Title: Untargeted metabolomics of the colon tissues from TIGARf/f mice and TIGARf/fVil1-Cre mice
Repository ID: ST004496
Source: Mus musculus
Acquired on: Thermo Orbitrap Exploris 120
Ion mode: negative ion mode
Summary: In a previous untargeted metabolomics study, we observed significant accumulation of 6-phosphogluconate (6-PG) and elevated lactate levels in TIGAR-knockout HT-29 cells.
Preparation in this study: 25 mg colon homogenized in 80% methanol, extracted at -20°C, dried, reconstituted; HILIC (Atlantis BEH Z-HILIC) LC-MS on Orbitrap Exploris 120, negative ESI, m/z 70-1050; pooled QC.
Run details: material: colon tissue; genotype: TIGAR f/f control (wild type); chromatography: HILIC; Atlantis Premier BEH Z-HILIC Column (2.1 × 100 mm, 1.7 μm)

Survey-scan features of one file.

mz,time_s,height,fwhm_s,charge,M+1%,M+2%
910.618,31,1.8e6,2,-,-,-
466.294,31,1.8e6,1,-,-,-
449.327,31,1.6e6,2,-,-,-
570.341,31,1.5e6,2,-,-,-
551.254,31,1.4e6,1,-,-,-
283.192,31,1.4e6,1,-,-,-
317.034,31,1.4e6,1,-,-,-
381.191,31,1.4e6,1,-,-,-
321.171,31,1.3e6,3,-,-,-
503.338,31,1.3e6,2,1,32,-
381.264,31,1.3e6,2,-,-,-
274.112,31,1.2e6,1,-,-,-
201.150,31,1.2e6,2,-,-,-
269.176,31,1.2e6,2,-,-,-
498.262,31,1.2e6,1,-,-,-
367.212,31,1.1e6,1,-,-,-
299.186,31,1.1e6,2,-,-,-
359.270,31,1.1e6,2,-,-,-
237.150,31,1.1e6,2,-,-,-
884.602,31,1.1e6,2,-,-,-
251.129,31,1.1e6,1,-,-,-
479.338,31,1.1e6,2,-,-,-
344.207,31,1.0e6,3,-,-,-
291.160,31,1.0e6,2,-,-,-
97.822,31,9.9e5,1,-,-,-
241.145,31,9.9e5,1,-,-,-
349.201,31,9.8e5,3,-,-,-
218.997,31,9.4e5,1,-,-,-
383.222,31,9.3e5,1,-,-,-
197.118,31,9.0e5,2,-,-,-
505.353,31,9.0e5,2,-,-,-
477.322,31,8.7e5,2,-,-,-
447.311,31,8.7e5,2,-,-,-
445.296,31,8.4e5,1,-,-,-
235.134,31,8.4e5,2,-,-,-
361.205,31,8.2e5,1,-,-,-
155.108,31,8.0e5,2,-,-,-
423.275,31,7.8e5,3,-,-,-
383.243,31,7.8e5,2,-,-,-
335.187,31,7.6e5,2,-,-,-
464.278,31,7.5e5,2,-,-,-
271.191,31,7.4e5,2,-,-,-
326.205,31,6.6e5,4,-,-,-
586.336,31,6.0e5,2,-,-,-
203.074,31,5.7e5,3,-,-,-
393.240,31,5.7e5,1,-,-,-
317.212,31,5.6e5,2,-,-,-
505.257,31,5.6e5,1,-,-,-
450.299,31,5.5e5,1,-,-,-
395.243,31,5.1e5,2,-,-,-
371.280,31,5.1e5,4,-,-,-
403.249,31,4.9e5,3,-,-,-
475.306,31,4.7e5,4,-,-,-
215.997,31,4.4e5,2,-,-,-
401.236,31,4.0e5,2,-,-,-
581.320,31,3.9e5,4,-,-,-
619.289,32,3.1e6,3,1,37,-
371.207,32,2.9e6,1,-,-,-
257.176,32,2.8e6,2,-,-,-
405.264,32,2.5e6,2,1,33,-
371.243,32,2.3e6,2,-,-,-
597.305,32,2.3e6,1,-,-,-
345.228,32,2.0e6,2,-,-,-
227.129,32,1.9e6,1,-,-,-
185.118,32,1.8e6,2,-,-,-
438.299,32,1.8e6,2,-,-,-
373.259,32,1.7e6,2,-,-,-
489.322,32,1.5e6,2,1,30,-
805.560,32,1.4e6,1,-,-,-
87.065,32,1.4e6,1,-,-,-
429.259,32,1.3e6,1,-,-,-
847.609,32,1.3e6,1,1,62,-
339.253,32,1.2e6,2,-,-,-
271.155,32,1.2e6,2,-,-,-
522.283,32,1.2e6,2,-,-,-
211.134,32,1.2e6,2,-,-,-
296.082,32,1.2e6,1,-,-,-
229.145,32,1.1e6,1,-,-,-
429.195,32,1.1e6,1,-,-,-
181.160,32,1.0e6,2,-,-,-
159.103,32,1.0e6,1,-,-,-
255.160,32,9.9e5,2,-,-,-
637.352,32,9.7e5,2,-,-,-
688.375,32,9.7e5,1,-,-,-
496.304,32,8.9e5,1,-,-,-
259.191,32,8.5e5,1,-,-,-
459.296,32,8.5e5,2,-,-,-
498.290,32,7.7e5,2,-,-,-
167.144,32,7.5e5,2,-,-,-
393.227,32,6.7e5,2,-,-,-
325.239,32,6.4e5,3,-,-,-
495.273,32,6.0e5,2,-,-,-
433.295,32,5.3e5,3,-,-,-
425.290,32,5.1e5,2,-,-,-
473.289,32,3.3e6,2,1,40,-
571.289,32,1.8e6,4,1,39,-
451.306,32,1.5e6,2,-,-,-
403.270,32,1.3e6,2,-,-,-
290.143,32,1.2e6,1,-,-,-
465.285,32,9.5e5,1,-,-,-
387.238,32,7.7e5,2,-,-,-
641.463,32,5.8e5,2,-,-,-
523.364,32,5.2e5,1,-,-,-
489.262,32,4.6e5,2,-,-,-
367.248,32,1.8e6,2,1,17,-
401.164,32,1.8e6,1,-,-,-
343.212,32,1.1e6,4,-,-,-
89.024,32,7.8e5,23,-,-,-
409.296,32,3.5e5,1,-,-,-
432.223,32,3.4e5,1,-,-,-
93.035,32,2.5e6,2,-,-,-
443.171,32,6.1e5,1,-,-,-
234.976,32,6.0e5,14,-,-,-
235.974,32,5.9e5,8,-,-,-
234.114,32,4.1e5,1,-,-,-
453.300,32,3.6e5,2,-,-,-
306.252,32,3.4e5,4,-,-,-
171.103,33,1.0e6,3,-,-,-
595.289,33,9.4e5,3,-,-,-
79.957,33,7.4e5,2,-,-,-
360.193,33,4.4e5,2,-,-,-
356.218,33,3.8e5,2,-,-,-
554.369,33,3.7e5,2,-,-,-
554.318,33,4.3e5,4,-,-,-
129.092,33,3.4e5,4,-,-,-
203.002,33,1.3e6,2,-,-,-
277.217,33,4.3e5,3,-,-,-
83.025,33,4.1e5,12,-,-,-
359.189,33,1.5e6,4,-,-,-
212.002,33,3.9e5,1,-,-,-
263.129,34,3.3e5,5,-,-,-
473.282,34,7.3e5,2,-,-,-
115.040,34,4.2e5,3,-,-,-
217.003,34,9.4e5,11,-,-,-
123.902,34,6.9e5,2,-,-,-
79.957,35,4.4e5,2,-,-,-
664.381,35,3.1e5,13,-,-,-
112.986,35,3.1e6,2,-,-,-
112.052,35,4.7e5,27,-,-,-
189.986,36,1.3e6,2,-,-,-
79.957,36,1.5e6,2,-,-,-
125.036,36,4.3e5,3,-,-,-
233.971,36,4.1e5,2,-,-,-
718.352,36,3.3e5,12,-,-,-
230.997,36,2.5e6,3,1,11,-
241.083,36,5.5e5,11,-,-,-
95.025,36,8.7e5,2,-,-,-
151.040,36,5.3e5,3,-,-,-
204.981,37,5.5e5,2,-,-,-
585.352,37,3.7e5,15,-,-,-
146.966,37,1.1e6,5,-,-,-
141.017,37,2.4e6,2,1,6,-
212.137,39,4.4e5,10,-,-,-
188.039,39,1.5e6,2,-,-,-
256.976,39,3.6e5,2,-,-,-
211.134,39,2.9e6,11,-,-,-
129.056,39,7.6e5,1,-,-,-
141.017,40,2.0e6,8,-,-,-
159.103,40,3.4e5,8,-,-,-
174.023,40,5.8e5,5,-,-,-
188.039,41,1.1e6,2,-,-,-
85.004,41,8.1e5,8,-,-,-
370.231,41,3.2e5,9,-,-,-
129.019,42,3.3e5,6,-,-,-
146.966,42,1.9e6,5,-,-,-
369.228,42,1.4e6,12,-,-,-
168.989,43,1.6e6,7,-,-,-
73.030,43,3.5e5,8,-,-,-
137.024,43,2.7e6,4,1,8,-
93.035,43,4.9e5,4,-,-,-
333.207,43,4.1e5,14,-,-,-
129.056,43,1.6e6,7,-,-,-
171.103,45,8.7e5,3,-,-,-
112.023,46,1.1e6,1,-,-,-
182.046,47,2.8e6,7,1,10,-
261.007,47,4.4e5,4,1,13,-
138.056,48,5.8e5,7,1,11,-
188.986,48,3.5e5,5,-,-,-
193.023,48,3.3e5,7,-,-,-
606.353,48,9.2e5,5,1,32,8
112.023,48,2.0e6,5,-,-,-
129.056,48,1.8e6,4,-,-,-
245.013,49,1.2e6,3,1,9,5
245.029,49,5.9e5,5,1,11,-
116.929,49,4.7e5,16,-,-,-
126.905,49,4.0e5,8,-,-,-
112.017,49,3.5e5,5,-,-,-
101.061,49,4.7e5,4,-,-,-
189.006,49,4.7e5,1,-,-,-
189.998,49,3.8e5,1,1,15,-
171.103,49,5.0e5,9,-,-,-
150.064,49,4.2e5,1,-,-,-
79.957,50,5.4e5,2,-,-,-
108.045,50,3.1e5,2,-,-,-
272.980,50,3.3e5,3,-,-,-
259.046,51,1.0e6,13,1,15,-
105.071,51,4.4e5,2,-,-,-
262.003,51,3.2e5,2,-,-,-
217.018,51,1.1e6,4,1,8,7
101.061,51,4.9e5,5,-,-,-
248.973,51,3.2e5,48,-,-,-
216.981,51,3.1e5,2,-,-,-
217.035,51,4.7e5,14,-,-,-
178.880,52,6.2e5,2,-,-,-
146.908,52,5.0e5,4,-,-,-
233.013,53,1.3e6,4,1,9,5
129.056,53,1.2e6,4,-,-,-
105.071,53,5.9e5,2,1,10,-
126.905,53,3.6e5,5,-,-,-
203.997,53,5.1e5,5,-,-,-
146.966,55,2.3e6,18,-,-,-
231.064,55,1.0e6,10,1,13,-
89.024,55,3.6e5,5,-,-,-
129.056,55,8.7e5,3,-,-,-
168.989,56,1.6e6,8,-,-,-
261.007,57,8.1e5,3,1,12,6
143.991,58,3.3e5,4,-,-,-
89.024,58,3.7e5,3,-,-,-
489.283,58,4.5e5,26,-,-,-
311.223,59,5.2e5,9,1,23,-
467.301,60,7.3e5,29,-,-,-
80.965,61,8.5e5,3,-,-,-
212.002,62,1.6e6,3,1,10,5
153.982,62,1.3e6,3,1,3,6
139.076,62,8.4e5,1,-,-,-
80.965,62,8.4e5,3,-,-,-
89.024,62,4.2e5,2,-,-,-
261.007,63,1.2e6,3,1,11,5
281.139,63,1.1e6,5,1,17,-
257.078,63,6.8e5,10,1,14,-
143.991,63,3.6e5,7,-,-,-
168.989,63,1.7e6,2,-,-,-
146.966,63,7.1e5,4,-,-,-
131.071,64,5.0e5,2,-,-,-
83.025,64,3.9e5,21,-,-,-
145.087,64,6.2e5,5,-,-,-
165.056,64,5.9e5,4,1,12,-
139.076,64,3.0e6,3,1,10,-
153.982,64,8.4e5,3,-,-,-
204.124,64,3.4e5,5,-,-,-
141.017,64,2.1e6,17,-,-,-
129.019,64,1.5e6,2,1,8,-
134.047,64,9.3e5,1,-,-,-
89.024,64,5.8e5,2,-,-,-
157.087,64,3.8e5,16,-,-,-
115.040,65,1.7e6,1,-,-,-
87.009,65,8.3e5,1,-,-,-
101.061,65,7.0e5,2,-,-,-
287.051,65,5.8e5,6,-,-,-
111.020,65,1.2e6,7,-,-,-
131.071,66,7.6e5,3,1,7,-
115.040,66,2.3e6,3,1,7,-
141.017,66,2.3e6,3,-,-,-
87.009,66,1.3e6,5,-,-,-
165.056,66,4.2e5,2,-,-,-
139.076,66,2.8e6,4,-,-,-
129.019,66,1.1e6,2,-,-,-
149.061,67,8.0e5,8,-,-,-
101.061,68,9.1e5,3,1,7,-
268.044,68,1.4e6,4,1,9,-
143.991,68,3.4e5,5,-,-,-
246.992,68,7.6e5,3,1,9,5
168.989,68,1.6e6,8,-,-,-
266.090,68,4.0e5,12,-,-,-
218.997,69,6.4e5,4,1,8,5
71.014,69,3.2e5,2,-,-,-
71.014,71,4.0e5,5,-,-,-
116.929,72,3.9e5,5,-,-,-
83.025,72,3.4e5,3,-,-,-
146.966,74,2.6e6,11,-,-,-
82.954,74,6.7e5,2,-,-,-
183.066,74,3.7e5,2,-,-,-
194.013,74,3.7e5,4,-,-,-
218.997,75,1.2e6,3,1,7,5
126.905,75,4.1e5,5,-,-,-
116.929,75,4.3e5,4,-,-,-
89.024,76,5.3e5,4,-,-,-
111.009,76,3.4e5,1,-,-,-
99.009,77,4.0e5,2,-,-,-
116.929,77,5.1e5,2,-,-,-
99.009,78,5.3e5,3,-,-,-
111.020,78,2.4e6,2,-,-,-
129.019,78,1.2e6,5,1,6,-
126.905,78,9.3e5,3,-,-,-
347.047,78,8.5e5,3,1,11,-
101.024,78,4.1e5,5,-,-,-
328.040,78,8.4e5,5,1,9,-
325.065,79,1.7e6,4,1,15,-
204.981,79,3.3e5,3,-,-,-
591.117,79,4.7e5,3,1,21,-
509.114,79,5.6e5,4,1,22,-
150.023,79,4.3e5,1,-,-,-
153.031,79,1.2e6,2,-,-,-
651.350,79,6.7e5,5,-,-,-
243.054,79,3.4e5,4,-,-,-
110.025,80,2.8e6,3,-,-,-
89.024,80,6.2e5,11,-,-,-
188.072,80,8.3e5,3,-,-,-
140.035,80,6.7e5,5,-,-,-
370.974,80,5.3e5,2,1,10,-
228.051,80,4.9e5,9,-,-,-
168.989,80,1.6e6,4,-,-,-
201.060,81,7.3e5,8,-,-,-
91.055,81,3.5e5,4,-,-,-
152.035,81,1.3e6,7,-,-,-
153.031,81,1.2e6,1,-,-,-
92.025,81,1.1e6,2,-,-,-
487.132,81,9.1e5,8,-,-,-
136.035,82,2.4e6,2,-,-,-
202.079,82,9.2e5,10,-,-,-
244.060,82,3.8e5,8,-,-,-
110.025,82,2.9e6,4,-,-,-
210.008,82,1.0e6,7,-,-,-
116.929,82,9.4e5,5,-,-,-
136.028,82,6.6e5,2,-,-,-
153.031,82,1.3e6,1,1,8,-
202.108,82,3.9e5,8,1,16,-
119.976,82,3.9e5,6,-,-,-
181.051,82,3.5e5,4,-,-,-
150.023,82,8.6e5,4,-,-,-
112.052,82,7.7e5,2,-,-,-
82.030,82,4.6e5,8,-,-,-
182.046,82,3.2e5,7,-,-,-
83.025,83,4.9e5,14,-,-,-
282.039,83,4.6e5,9,-,-,-
146.966,83,1.7e6,2,-,-,-
307.061,83,7.9e5,8,1,20,-
194.049,83,4.7e5,5,-,-,-
342.987,83,1.2e6,7,1,9,-
402.086,83,3.9e5,7,-,-,-
121.030,84,5.8e5,5,-,-,-
150.023,84,7.4e5,2,-,-,-
667.134,84,4.1e5,6,-,-,-
194.013,84,3.3e6,2,-,-,-
111.020,84,3.1e6,2,-,-,-
401.082,84,2.1e6,7,-,-,-
92.025,84,1.5e6,4,1,5,-
483.086,84,1.4e6,7,1,16,-
168.913,84,4.1e5,1,-,-,-
417.056,84,3.5e5,7,-,-,-
119.976,84,3.1e5,6,-,-,-
183.066,85,6.2e5,8,-,-,-
423.064,85,4.7e5,6,-,-,-
559.103,85,3.8e5,6,1,22,-
257.139,85,3.1e5,9,-,-,-
85.004,85,5.4e5,19,-,-,-
92.025,85,1.3e6,3,1,6,-
379.100,85,1.3e6,5,1,17,-
168.913,85,7.2e5,3,-,-,-
172.098,85,5.1e5,4,-,-,-
292.050,85,3.6e5,6,-,-,-
136.028,85,7.5e5,5,-,-,-
234.957,85,4.7e5,7,-,-,-
87.045,85,4.5e5,2,-,-,-
473.145,85,4.2e5,11,1,32,-
131.071,85,4.2e5,2,-,-,-
309.026,85,3.9e5,7,-,-,-
505.068,85,3.6e5,5,-,-,-
220.065,85,3.1e5,4,-,-,-
194.013,86,2.8e6,2,-,-,-
112.052,86,8.8e5,3,-,-,-
203.087,86,5.0e5,9,-,-,-
192.067,86,3.5e5,7,-,-,-
111.020,86,2.0e6,2,-,-,-
146.966,86,1.1e6,3,-,-,-
112.052,87,9.1e5,4,-,-,-
181.995,87,7.0e5,2,-,-,-
337.016,87,4.8e5,4,1,13,-
397.036,87,4.0e5,4,-,-,-
375.054,87,3.7e5,4,1,19,-
192.990,87,3.4e5,7,-,-,-
110.976,87,1.9e6,2,-,-,-
112.040,87,6.7e5,4,-,-,-
217.034,87,5.9e5,4,-,-,-
220.009,87,1.7e6,9,-,-,-
157.013,88,3.1e5,4,-,-,-
202.072,88,1.3e6,8,1,11,-
321.020,88,7.4e5,3,1,11,-
112.041,88,6.6e5,4,-,-,-
126.905,88,5.9e5,2,-,-,-
239.016,88,4.3e5,4,1,11,-
238.049,89,5.2e5,5,1,11,-
131.071,89,1.4e6,9,-,-,-
126.905,90,5.6e5,5,-,-,-
87.045,91,1.5e6,2,-,-,-
116.929,91,4.1e5,3,-,-,-
141.017,92,2.1e6,6,-,-,-
117.056,92,1.3e6,5,1,7,-
263.023,92,4.1e5,2,1,11,5
142.999,92,3.2e5,2,1,7,-
87.045,93,2.2e6,4,-,-,-
171.885,93,8.7e5,1,-,-,-
225.927,94,1.2e6,1,-,-,-
197.906,94,1.0e6,1,-,-,-
401.898,94,1.2e6,4,-,-,-
502.850,94,4.6e5,4,-,-,-
240.902,94,3.4e5,3,-,-,-
247.892,94,2.7e6,3,1,3,30
152.911,94,2.6e6,2,-,-,-
210.950,94,1.5e6,3,1,13,3
